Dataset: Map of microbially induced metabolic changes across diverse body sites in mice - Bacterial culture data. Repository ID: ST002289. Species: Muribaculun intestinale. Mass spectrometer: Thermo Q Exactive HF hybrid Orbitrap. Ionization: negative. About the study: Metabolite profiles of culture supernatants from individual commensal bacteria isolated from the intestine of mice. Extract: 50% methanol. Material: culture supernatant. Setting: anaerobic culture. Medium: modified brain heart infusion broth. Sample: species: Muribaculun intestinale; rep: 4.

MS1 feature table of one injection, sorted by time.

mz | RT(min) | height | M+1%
316.841 | 6.44 | 1.7e4 | -
606.873 | 6.44 | 1.6e4 | -
229.118 | 6.44 | 1.5e4 | -
690.828 | 6.44 | 1.3e4 | -
538.880 | 6.45 | 4.3e4 | -
182.874 | 6.45 | 3.4e4 | -
299.918 | 6.45 | 2.8e4 | -
534.065 | 6.45 | 2.8e4 | -
180.927 | 6.45 | 2.0e4 | -
464.876 | 6.45 | 1.3e4 | -
92.007 | 6.45 | 1.2e4 | -
241.118 | 6.45 | 1.2e4 | -
84.990 | 6.46 | 8.7e4 | -
112.995 | 6.46 | 3.1e4 | -
324.906 | 6.46 | 2.3e4 | -
224.998 | 6.46 | 2.1e4 | -
318.736 | 6.47 | 6.5e4 | -
554.854 | 6.47 | 2.9e4 | -
330.898 | 6.47 | 1.3e4 | -
112.975 | 6.48 | 3.1e4 | -
306.156 | 6.48 | 1.8e4 | -
94.980 | 6.49 | 5.0e4 | -
113.989 | 6.49 | 2.8e4 | -
352.161 | 6.49 | 1.5e4 | -
159.869 | 6.50 | 5.8e4 | -
185.056 | 6.50 | 1.8e4 | -
282.905 | 6.50 | 1.7e4 | -
162.968 | 6.50 | 1.5e4 | -
427.181 | 6.50 | 1.5e4 | -
365.056 | 6.51 | 5.2e4 | 11
433.043 | 6.51 | 3.9e4 | -
501.031 | 6.51 | 1.9e4 | -
342.129 | 6.51 | 1.3e4 | -
112.964 | 6.52 | 3.3e4 | -
297.069 | 6.53 | 1.2e5 | 12
300.191 | 6.53 | 5.3e4 | -
123.911 | 6.53 | 4.5e4 | -
112.963 | 6.54 | 9.1e4 | -
279.134 | 6.54 | 5.3e4 | -
112.993 | 6.54 | 3.3e4 | -
347.121 | 6.54 | 2.0e4 | -
368.179 | 6.54 | 1.9e4 | -
485.872 | 6.54 | 1.7e4 | -
190.842 | 6.54 | 1.4e4 | -
140.985 | 6.54 | 1.3e4 | -
319.051 | 6.54 | 1.2e4 | -
280.907 | 6.55 | 1.1e5 | -
550.039 | 6.55 | 1.5e4 | -
234.831 | 6.55 | 1.4e4 | -
102.948 | 6.56 | 1.0e5 | -
121.913 | 6.56 | 9.6e4 | -
84.990 | 6.56 | 8.6e4 | -
355.161 | 6.56 | 2.9e4 | -
625.333 | 6.56 | 2.0e4 | 45
198.944 | 6.56 | 1.8e4 | -
327.133 | 6.56 | 1.8e4 | -
165.902 | 6.56 | 1.4e4 | -
98.906 | 6.56 | 1.3e4 | -
410.863 | 6.57 | 1.0e5 | 7
179.055 | 6.57 | 6.6e4 | -
192.928 | 6.57 | 4.1e4 | -
112.993 | 6.57 | 3.8e4 | -
486.867 | 6.57 | 3.6e4 | -
268.177 | 6.57 | 3.4e4 | -
112.977 | 6.57 | 2.8e4 | -
432.855 | 6.57 | 2.7e4 | -
482.051 | 6.57 | 2.3e4 | -
256.919 | 6.57 | 1.9e4 | -
426.836 | 6.57 | 1.4e4 | -
314.182 | 6.57 | 1.2e4 | -
113.007 | 6.59 | 1.2e5 | -
350.892 | 6.59 | 2.8e4 | -
113.010 | 6.59 | 2.8e4 | -
68.014 | 6.59 | 1.6e4 | -
281.110 | 6.60 | 8.2e4 | -
256.093 | 6.60 | 2.6e4 | -
112.978 | 6.60 | 2.5e4 | -
704.804 | 6.60 | 2.4e4 | -
364.868 | 6.60 | 1.6e4 | -
417.085 | 6.60 | 1.4e4 | -
297.084 | 6.60 | 1.2e4 | -
130.957 | 6.61 | 1.1e5 | -
466.077 | 6.61 | 6.1e4 | 16
568.829 | 6.61 | 3.3e4 | -
500.842 | 6.61 | 3.3e4 | -
349.098 | 6.61 | 2.9e4 | -
212.920 | 6.61 | 1.5e4 | -
562.811 | 6.61 | 1.2e4 | -
342.876 | 6.62 | 5.9e4 | -
352.085 | 6.62 | 2.6e4 | -
112.975 | 6.62 | 2.4e4 | -
389.145 | 6.62 | 1.2e4 | -
112.995 | 6.63 | 2.6e4 | -
329.110 | 6.63 | 2.6e4 | -
226.799 | 6.63 | 2.2e4 | -
330.202 | 6.63 | 1.9e4 | -
620.306 | 6.63 | 1.8e4 | 41
442.892 | 6.64 | 1.1e5 | -
458.866 | 6.64 | 9.0e4 | -
324.889 | 6.64 | 7.3e4 | -
376.902 | 6.64 | 7.1e4 | -
316.873 | 6.64 | 6.0e4 | -
384.860 | 6.64 | 5.4e4 | -
226.801 | 6.64 | 5.1e4 | -
338.865 | 6.64 | 4.6e4 | -
256.901 | 6.64 | 4.6e4 | -
248.886 | 6.64 | 4.4e4 | -
392.876 | 6.64 | 3.6e4 | -
92.920 | 6.64 | 2.7e4 | -
228.798 | 6.64 | 2.3e4 | -
250.883 | 6.64 | 1.2e4 | -
261.123 | 6.65 | 9.1e4 | 22
136.909 | 6.65 | 9.1e4 | -
244.876 | 6.65 | 6.9e4 | -
182.896 | 6.65 | 5.6e4 | -
356.844 | 6.65 | 5.6e4 | -
354.847 | 6.65 | 5.0e4 | -
144.967 | 6.65 | 4.9e4 | -
344.818 | 6.65 | 4.9e4 | -
246.873 | 6.65 | 4.2e4 | -
186.917 | 6.65 | 3.1e4 | -
370.821 | 6.65 | 3.1e4 | -
360.792 | 6.65 | 3.0e4 | -
372.818 | 6.65 | 2.7e4 | -
138.906 | 6.65 | 2.0e4 | -
318.808 | 6.65 | 1.9e4 | -
358.841 | 6.65 | 1.8e4 | -
179.840 | 6.66 | 9.3e4 | -
92.911 | 6.66 | 9.2e4 | -
219.844 | 6.66 | 7.6e4 | -
209.833 | 6.66 | 5.9e4 | -
247.111 | 6.66 | 5.8e4 | -
236.844 | 6.66 | 5.1e4 | -
127.870 | 6.66 | 4.9e4 | -
234.847 | 6.66 | 4.8e4 | -
221.841 | 6.66 | 4.7e4 | -
112.963 | 6.66 | 4.4e4 | -
258.817 | 6.66 | 4.0e4 | -
163.846 | 6.66 | 3.1e4 | -
102.937 | 6.66 | 2.7e4 | -
310.776 | 6.66 | 1.8e4 | -
218.800 | 6.66 | 1.8e4 | -
364.786 | 6.66 | 1.7e4 | -
203.843 | 6.66 | 1.3e4 | -
181.837 | 6.67 | 9.5e4 | -
442.675 | 6.67 | 8.8e4 | -
420.658 | 6.67 | 3.6e4 | -
440.678 | 6.67 | 3.3e4 | -
240.792 | 6.67 | 2.9e4 | -
265.850 | 6.67 | 2.8e4 | -
261.812 | 6.67 | 2.7e4 | -
530.584 | 6.67 | 1.8e4 | -
174.860 | 6.67 | 1.7e4 | -
495.678 | 6.67 | 1.7e4 | -
368.734 | 6.67 | 1.6e4 | -
168.831 | 6.67 | 1.5e4 | -
170.855 | 6.67 | 1.4e4 | -
168.858 | 6.67 | 1.3e4 | -
94.942 | 6.68 | 8.2e4 | -
388.711 | 6.68 | 7.8e4 | -
170.854 | 6.68 | 6.6e4 | -
94.907 | 6.68 | 6.1e4 | -
416.664 | 6.68 | 5.7e4 | -
220.797 | 6.68 | 2.3e4 | -
348.723 | 6.68 | 1.9e4 | -
513.649 | 6.68 | 1.5e4 | -
211.873 | 6.68 | 1.5e4 | -
199.856 | 6.68 | 1.4e4 | -
96.939 | 6.68 | 1.3e4 | -
316.721 | 6.68 | 1.3e4 | -
346.726 | 6.69 | 9.4e4 | -
298.750 | 6.69 | 7.3e4 | -
214.835 | 6.69 | 7.0e4 | -
360.703 | 6.69 | 5.5e4 | -
112.897 | 6.69 | 4.7e4 | -
274.791 | 6.69 | 3.9e4 | -
478.617 | 6.69 | 3.8e4 | -
362.700 | 6.69 | 2.5e4 | -
448.666 | 6.69 | 2.5e4 | -
391.137 | 6.69 | 2.4e4 | -
472.625 | 6.69 | 2.3e4 | -
478.148 | 6.69 | 2.0e4 | -
550.552 | 6.69 | 1.8e4 | -
492.593 | 6.69 | 1.7e4 | -
437.719 | 6.69 | 1.5e4 | -
511.652 | 6.69 | 1.5e4 | -
638.515 | 6.69 | 1.4e4 | -
598.528 | 6.69 | 1.4e4 | -
566.652 | 6.69 | 1.3e4 | -
338.710 | 6.69 | 1.2e4 | -
494.591 | 6.69 | 1.2e4 | -
340.735 | 6.70 | 1.2e5 | -
300.747 | 6.70 | 1.2e5 | -
330.752 | 6.70 | 1.1e5 | -
228.812 | 6.70 | 1.1e5 | -
460.646 | 6.70 | 1.0e5 | -
444.672 | 6.70 | 9.8e4 | -
458.649 | 6.70 | 9.1e4 | -
518.604 | 6.70 | 8.4e4 | -
462.643 | 6.70 | 7.9e4 | -
